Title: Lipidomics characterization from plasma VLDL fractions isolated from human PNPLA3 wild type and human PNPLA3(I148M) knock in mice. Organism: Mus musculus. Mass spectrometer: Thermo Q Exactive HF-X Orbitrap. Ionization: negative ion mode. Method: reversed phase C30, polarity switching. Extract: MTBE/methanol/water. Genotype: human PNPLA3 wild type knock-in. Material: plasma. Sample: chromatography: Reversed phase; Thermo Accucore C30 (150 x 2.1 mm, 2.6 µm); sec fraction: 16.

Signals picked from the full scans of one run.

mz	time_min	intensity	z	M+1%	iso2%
386.130	13.30	1.2e5	-	-	-
1001.568	13.30	1.2e5	1	76	-
550.945	13.30	1.2e5	-	-	-
552.943	13.30	1.1e5	-	-	-
287.070	13.30	1.0e5	-	-	-
576.882	13.30	8.9e4	-	-	-
542.855	13.30	8.8e4	-	-	-
248.730	13.30	8.4e4	-	-	-
331.113	13.30	7.8e4	-	-	-
928.566	13.30	7.7e4	-	-	-
548.883	13.30	7.6e4	-	-	-
454.901	13.30	7.2e4	-	-	-
208.073	13.32	9.7e4	-	-	-
218.078	13.32	9.2e4	-	-	-
574.819	13.32	5.5e4	-	-	-
243.060	13.33	1.1e5	-	-	-
314.109	13.33	7.8e4	-	-	-
235.920	13.33	7.6e4	-	-	-
216.118	13.33	7.4e4	-	-	-
534.867	13.33	6.7e4	-	-	-
304.127	13.33	6.2e4	-	-	-
506.873	13.33	5.8e4	-	-	-
341.108	13.33	5.5e4	-	-	-
642.807	13.35	1.0e5	-	-	-
344.091	13.35	9.3e4	-	-	-
574.885	13.36	2.1e5	-	-	-
654.826	13.36	1.5e5	-	-	-
634.881	13.36	8.4e4	-	-	-
652.829	13.38	1.3e5	-	-	-
396.891	13.38	1.0e5	-	-	-
616.871	13.38	9.2e4	-	-	-
317.097	13.39	1.3e5	-	-	-
610.843	13.39	9.8e4	-	-	-
230.041	13.39	8.7e4	-	-	-
701.585	13.39	8.1e4	-	-	-
229.051	13.39	7.9e4	-	-	-
598.922	13.39	7.3e4	-	-	-
357.152	13.39	6.4e4	-	-	-
621.867	13.39	6.2e4	-	-	-
590.898	13.39	5.7e4	-	-	-
